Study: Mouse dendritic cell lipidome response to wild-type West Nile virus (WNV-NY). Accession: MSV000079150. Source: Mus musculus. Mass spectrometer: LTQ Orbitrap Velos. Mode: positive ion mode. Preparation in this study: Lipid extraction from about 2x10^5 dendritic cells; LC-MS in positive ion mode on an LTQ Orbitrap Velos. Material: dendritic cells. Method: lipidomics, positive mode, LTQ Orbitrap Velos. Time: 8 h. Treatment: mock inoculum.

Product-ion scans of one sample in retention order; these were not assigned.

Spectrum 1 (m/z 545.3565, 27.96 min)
abundant [over 25%]:
513.3425
less abundant [5 to 25%]:
353.1484; 489.3802; 527.4220; 528.5470
low abundance [up to 5%]:
233.1096; 281.3223; 321.2040; 373.2244; 377.2868; 413.4070; 485.1017; 500.2822; 511.5016; 512.3698

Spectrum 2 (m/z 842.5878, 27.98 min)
abundant [over 25%]:
311.3212; 429.4966; 443.4893; 495.5373; 523.6682; 572.7276; 584.2126; 585.6259; 586.6346; 587.6381; 601.6909; 649.3190; 669.4845; 684.7551; 706.3647; 713.9093; 784.3988; 799.1929; 822.3572; 824.5602; 825.4738; 833.3707
less abundant [5 to 25%]:
374.8870; 384.8397; 608.6556; 623.5459; 654.7606; 656.3851; 739.2377; 773.1340; 782.4581; 790.1210; 806.1469; 807.5792; 820.1127; 835.9146

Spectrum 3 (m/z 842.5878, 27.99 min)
abundant [over 25%]:
282.2925; 311.3118; 397.3999; 425.4086; 523.5608; 585.5345; 586.6174; 599.6521; 631.8400; 657.7253; 702.0070; 753.5676; 757.2084; 785.5530; 806.9795; 824.2714; 825.4596; 831.0933
less abundant [5 to 25%]:
230.1903; 327.2486; 441.5214; 497.8755; 529.4055; 551.4950; 560.5311; 561.4777; 587.6323; 656.6494; 677.0236; 738.0939; 768.3020; 781.5873; 782.8430; 783.6344; 799.4515; 814.6500

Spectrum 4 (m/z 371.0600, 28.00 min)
abundant [over 25%]:
195.0381
less abundant [5 to 25%]:
116.9692; 268.9526; 310.9999; 329.0107; 371.0583
low abundance [up to 5%]:
118.9849; 159.0165; 192.8995; 252.9574; 353.0474

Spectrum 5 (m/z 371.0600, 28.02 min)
abundant [over 25%]:
195.0045; 328.9327; 353.2673; 355.0510
less abundant [5 to 25%]:
146.9176; 259.1410; 294.9793; 311.0227; 326.3498
low abundance [up to 5%]:
129.0911; 160.7987; 241.1010; 252.8597; 268.8752; 286.8799; 297.1978; 298.2721; 299.2125; 315.1907; 330.0504

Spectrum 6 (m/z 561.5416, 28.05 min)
abundant [over 25%]:
280.2420; 282.2753
less abundant [5 to 25%]:
263.2977; 505.3076; 543.4680; 544.6023
low abundance [up to 5%]:
163.1300; 179.2065; 245.1048; 265.2803; 313.3521; 339.2024; 515.5688; 523.4220

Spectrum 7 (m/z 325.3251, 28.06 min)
abundant [over 25%]:
280.3267; 289.2088; 307.2622
less abundant [5 to 25%]:
109.1202; 123.1294; 125.0948; 151.1165; 165.1829; 177.1700; 179.1984; 189.1013; 193.0966; 211.2001; 213.1042; 223.1826; 225.2636; 227.1252; 251.2739; 265.2354; 267.1498; 269.2497; 279.1964; 293.3617; 308.2308
low abundance [up to 5%]:
95.0858; 97.0296; 99.1363; 129.1525; 147.1383; 169.1955; 205.0856; 207.1082; 237.2376; 244.2765; 247.2939; 253.2822

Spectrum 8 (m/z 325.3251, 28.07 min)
abundant [over 25%]:
307.3794
less abundant [5 to 25%]:
111.1278; 137.1540; 151.1846; 179.1712; 205.2542; 237.1516; 251.2295; 253.2906; 269.2809; 279.2908; 308.2233
low abundance [up to 5%]:
83.1133; 135.0162; 153.0797; 163.2009; 191.2162; 197.2108; 219.2539; 233.2559; 238.2047; 262.2060; 265.2274; 266.1602

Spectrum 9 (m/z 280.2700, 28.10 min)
abundant [over 25%]:
245.2290; 263.2396; 280.2665
less abundant [5 to 25%]:
95.0866; 109.1023
low abundance [up to 5%]:
97.1023; 100.0767; 111.0818; 111.1182; 114.0925; 119.0866; 121.1025; 123.1181; 125.0975; 128.1083; 133.1025; 135.1183; 137.1338; 139.1129; 142.1240; 147.1183; 149.1341; 151.1497; 156.1399; 161.1341; 163.1498; 165.1655; 167.1449; 170.1557; 175.1499; 179.1450; 179.1813; 184.1714; 189.1657; 198.1874; 221.2288

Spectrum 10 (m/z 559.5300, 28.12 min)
abundant [over 25%]:
280.2982; 503.3721; 524.4799; 542.5057; 559.5331
less abundant [5 to 25%]:
215.2680; 263.1972; 264.1353; 455.5478; 474.3258; 496.7752; 501.9531; 504.2575; 525.4575; 541.5964; 550.7811
low abundance [up to 5%]:
122.0097; 257.1938; 281.3206; 285.1741; 299.2740; 311.2982; 396.4159; 412.3803; 416.4275; 444.8824; 450.4910; 461.5182; 475.1979; 483.3631; 487.4279; 488.9082; 489.9843; 523.4449; 531.5651; 537.4568

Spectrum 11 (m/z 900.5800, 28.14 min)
abundant [over 25%]:
601.6398; 603.6577; 621.4741; 870.4624; 882.5629; 883.9670
less abundant [5 to 25%]:
274.2374; 369.1519; 415.5070; 433.3520; 491.3459; 565.5203; 590.0280; 604.4474; 643.4000; 750.6641; 765.5432; 789.1433; 815.4530; 825.5394; 842.9222; 845.5189; 855.7010; 856.3905; 858.4229; 865.8390; 888.2664
low abundance [up to 5%]:
252.1736; 557.3669; 622.4363; 780.1753; 805.0809; 844.4851; 873.7067

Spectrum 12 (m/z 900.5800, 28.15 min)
abundant [over 25%]:
601.5630; 603.6517; 621.3625; 883.7748
less abundant [5 to 25%]:
280.2632; 296.0848; 339.2376; 412.1645; 418.3735; 433.1744; 545.0632; 546.2972; 580.0071; 602.4879; 604.5757; 614.6681; 628.3795; 677.1991; 684.9830; 718.7457; 770.6921; 782.6321; 783.2930; 794.6547; 799.6000; 815.0687; 838.1099; 844.5929; 863.0537; 866.0645; 875.2902; 879.6598; 880.6508; 882.6460
low abundance [up to 5%]:
624.0607; 856.5769

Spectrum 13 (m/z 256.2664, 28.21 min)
abundant [over 25%]:
238.2663; 239.1880
less abundant [5 to 25%]:
102.0818; 123.1325; 124.1164; 125.1588; 129.0342; 144.1294; 158.1907; 195.2176; 213.0978
low abundance [up to 5%]:
84.9727; 101.0978; 130.0710; 146.1784; 151.1888; 153.1164; 155.1460; 182.2263; 196.0984

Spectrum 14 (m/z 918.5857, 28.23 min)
abundant [over 25%]:
637.3281
less abundant [5 to 25%]:
581.2825; 638.3160; 639.4047
low abundance [up to 5%]:
640.2909; 900.5637; 901.5143

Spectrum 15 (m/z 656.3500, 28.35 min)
abundant [over 25%]:
611.4344; 639.3912
less abundant [5 to 25%]:
638.7850
low abundance [up to 5%]:
296.2410; 541.4327; 600.4077; 637.4702

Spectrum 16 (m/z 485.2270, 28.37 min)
abundant [over 25%]:
429.1568
less abundant [5 to 25%]:
241.1938; 271.1601; 335.1704; 373.1018
low abundance [up to 5%]:
215.1337; 243.1354; 279.1559; 417.2780; 467.2733; 468.2233

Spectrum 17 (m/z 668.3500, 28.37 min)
abundant [over 25%]:
331.1341; 377.0952; 387.1972; 433.1586; 623.3242
less abundant [5 to 25%]:
181.0278; 321.0314; 369.1864; 510.1945; 511.1967; 583.2648; 621.3188; 639.3268
low abundance [up to 5%]:
117.0114; 175.0166; 223.0520; 231.0820; 279.1169; 283.1113; 313.1238; 347.0835; 434.1601; 435.1664; 454.1329; 455.1321; 527.2023

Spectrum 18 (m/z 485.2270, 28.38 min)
abundant [over 25%]:
429.1604
less abundant [5 to 25%]:
215.0744; 241.1245; 271.1730; 335.1896
low abundance [up to 5%]:
279.0450; 353.1921; 373.1808; 417.2608; 429.9697; 467.3193

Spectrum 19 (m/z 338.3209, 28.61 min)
abundant [over 25%]:
303.3223; 320.2712; 321.3414
less abundant [5 to 25%]:
184.1418; 226.1924; 268.2757; 302.2537; 310.2404
low abundance [up to 5%]:
82.9986; 135.1190; 142.1897; 151.1277; 159.9831; 167.2179; 169.1521; 170.1606; 179.0334; 198.1898; 205.0982; 207.2087; 227.2869; 233.2523; 240.2645; 260.1111; 267.2856; 275.2865; 278.2844; 279.2690; 283.2399; 285.3044; 293.2339; 294.2521; 296.2006; 297.1228; 306.3453; 322.3292

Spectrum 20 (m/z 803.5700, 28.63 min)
abundant [over 25%]:
219.1024; 220.1411; 786.3513
less abundant [5 to 25%]:
203.0570; 221.1455; 552.8091; 613.2089; 658.6852; 673.8716; 719.3889; 721.7140; 730.5149; 773.3247
low abundance [up to 5%]:
203.9150; 283.2471; 386.2654; 503.5846; 504.3052; 516.5085; 517.9336; 561.4509; 573.5380; 580.0977; 627.2985; 643.3440; 671.2952; 685.6202; 729.8665; 744.7345; 745.5103; 747.3379; 771.5835; 780.8975; 783.2908; 787.0084; 791.9745

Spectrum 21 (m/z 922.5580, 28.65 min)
abundant [over 25%]:
904.7087; 922.5475
less abundant [5 to 25%]:
298.0116; 451.4080; 500.4404; 523.5640; 576.1567; 589.3376; 643.5300; 659.2423; 661.3941; 667.4287; 682.1614; 720.2010; 747.5961; 820.8579; 831.7390; 846.6901; 847.5023; 862.6888; 869.9701; 887.5928; 892.4407; 903.4070; 905.8755; 912.6968
low abundance [up to 5%]:
350.8415; 565.3362; 638.6265; 644.3275; 670.4873; 685.4996; 768.5457

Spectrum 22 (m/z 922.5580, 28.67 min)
abundant [over 25%]:
301.3327; 327.3781; 493.2597; 643.3288; 653.4338; 704.4696; 782.6232; 863.3981; 878.0842; 879.4844; 880.6279; 902.7175; 904.9802; 905.8749
less abundant [5 to 25%]:
175.0512; 264.1074; 362.1696; 526.4069; 562.0762; 575.0834; 587.4138; 622.7212; 646.6749; 773.5817; 818.2374; 819.7051; 837.2928; 846.3480; 858.6093; 859.4640; 866.4847; 886.5845; 890.4568; 900.5820

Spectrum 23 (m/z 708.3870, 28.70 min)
abundant [over 25%]:
621.3075; 663.5580; 667.2323
less abundant [5 to 25%]:
690.4799
low abundance [up to 5%]:
607.5968; 637.7073; 650.5524; 655.5468; 679.5558; 691.5022

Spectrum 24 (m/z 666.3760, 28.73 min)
abundant [over 25%]:
509.1908; 621.3171
less abundant [5 to 25%]:
271.2087; 279.1175; 335.1808; 453.1276; 565.2543
low abundance [up to 5%]:
215.1452; 223.0543; 433.1589

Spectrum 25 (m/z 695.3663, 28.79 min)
abundant [over 25%]:
622.4030; 639.3668; 677.2391; 678.2924; 683.9812
less abundant [5 to 25%]:
233.2273; 287.0265; 291.3043; 354.2282; 368.6921; 371.4079; 373.2589; 385.9696; 397.4363; 424.4322; 453.9230; 474.5216; 488.5327; 512.4994; 526.2109; 531.6974; 563.5207; 571.7578; 597.2364; 599.5286; 606.1158; 610.6834; 621.4566; 635.3365; 637.2496; 655.1148; 657.5589; 660.5251; 665.3543; 666.5118; 684.6372

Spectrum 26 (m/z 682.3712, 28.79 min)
abundant [over 25%]:
582.2523; 638.3150
less abundant [5 to 25%]:
525.1793; 526.1892; 581.2479
low abundance [up to 5%]:
393.0853; 637.3058; 667.2175

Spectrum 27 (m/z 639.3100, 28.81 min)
abundant [over 25%]:
583.2549; 639.3180
less abundant [5 to 25%]:
526.1895; 527.1913; 582.2521
low abundance [up to 5%]:
393.0909; 394.0934; 395.0965

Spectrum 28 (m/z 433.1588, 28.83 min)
abundant [over 25%]:
98.9853; 147.1184; 245.0001; 377.0954; 433.1587
less abundant [5 to 25%]:
163.0174; 215.1454; 223.0544; 279.1176; 321.0322
low abundance [up to 5%]:
91.0554; 117.0113; 133.1024; 147.0220; 151.0171; 159.0223; 159.0822; 161.1341; 181.0279; 189.1657; 208.9550; 210.9523; 226.9890; 241.0649; 271.2087

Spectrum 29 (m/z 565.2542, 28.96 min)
abundant [over 25%]:
509.2146
less abundant [5 to 25%]:
271.1523; 279.0701; 335.1432; 453.1702
low abundance [up to 5%]:
215.1540; 241.1282; 281.2604; 309.3396; 510.0470; 547.3363

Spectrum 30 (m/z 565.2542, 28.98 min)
abundant [over 25%]:
509.2063
less abundant [5 to 25%]:
271.1712; 279.0913; 335.1373; 453.1292
low abundance [up to 5%]:
215.0796; 241.1923; 281.2944

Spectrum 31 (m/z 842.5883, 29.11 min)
abundant [over 25%]:
523.6182; 545.5599; 557.5620; 585.7192; 599.4679; 641.4843; 659.3226; 784.4276; 810.7711; 824.6998; 825.5797
less abundant [5 to 25%]:
411.4716; 469.2859; 496.4359; 500.4207; 526.2440; 551.6721; 555.6216; 559.5967; 563.3021; 568.7144; 571.6141; 580.1872; 583.9512; 587.6401; 588.5342; 660.3778; 675.5983; 681.4756; 722.4496; 757.4418; 767.5424; 778.6218; 782.5531; 807.6093; 823.1647

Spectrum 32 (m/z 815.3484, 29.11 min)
abundant [over 25%]:
116.9692; 195.0380
less abundant [5 to 25%]:
184.0751
low abundance [up to 5%]:
162.1729; 261.3156; 295.3192; 418.9190; 503.5734; 605.8124; 612.9134; 729.0513; 777.6809

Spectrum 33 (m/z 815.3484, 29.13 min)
abundant [over 25%]:
194.9907
less abundant [5 to 25%]:
559.6189; 560.5596; 573.5610; 797.3837; 798.5037
low abundance [up to 5%]:
184.1497; 195.9040; 530.1033; 586.5475; 587.6357; 630.6113; 645.3491; 673.6512; 675.6102; 731.5284; 752.8285; 789.6746

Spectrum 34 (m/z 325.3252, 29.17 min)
abundant [over 25%]:
95.0865; 97.1023; 109.1022; 111.1180; 123.1179; 125.1327; 135.1180; 137.1336; 149.1335; 289.2898

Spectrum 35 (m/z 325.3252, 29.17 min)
abundant [over 25%]:
235.2680; 253.2608; 280.2407; 289.3589; 307.3209
less abundant [5 to 25%]:
81.0499; 123.1561; 135.1661; 151.1643; 191.1327; 211.1213; 239.1714; 265.2338; 279.3170; 281.1953; 293.3202; 308.3158
low abundance [up to 5%]:
97.1162; 121.0844; 143.1051; 157.1958; 183.1839; 217.1971; 218.0544; 223.2723; 227.2668; 231.2556; 237.2350; 251.1324; 271.2630; 277.1987; 282.1512; 290.1030; 297.2141; 311.2578

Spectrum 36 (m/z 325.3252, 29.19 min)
abundant [over 25%]:
235.2451; 280.2495; 307.3239
less abundant [5 to 25%]:
109.1439; 135.1762; 151.1940; 165.1841; 179.1822; 183.1215; 191.1470; 209.1696; 253.2861; 269.2609; 279.3052
low abundance [up to 5%]:
125.1003; 139.1750; 157.1766; 169.1656; 181.2300; 187.1941; 195.2079; 211.1875; 213.2223; 223.2586; 233.2214; 234.1205; 247.2863; 251.2458; 265.2211; 267.2788; 271.2124; 282.3543; 283.3472; 295.1345; 308.3136; 316.0225

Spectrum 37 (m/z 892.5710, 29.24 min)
abundant [over 25%]:
581.2495; 637.3122
less abundant [5 to 25%]:
256.2661; 525.1865
low abundance [up to 5%]:
393.0908; 870.2455

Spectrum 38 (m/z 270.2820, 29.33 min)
abundant [over 25%]:
158.1203; 215.2204
less abundant [5 to 25%]:
216.1745; 252.2898
low abundance [up to 5%]:
158.9152; 197.1697; 214.1943; 253.2702

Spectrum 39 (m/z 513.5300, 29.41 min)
abundant [over 25%]:
256.2740; 257.2690; 258.2772

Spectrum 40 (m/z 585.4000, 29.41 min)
abundant [over 25%]:
219.1765; 220.1799; 221.1830
low abundance [up to 5%]:
163.1132; 164.1166
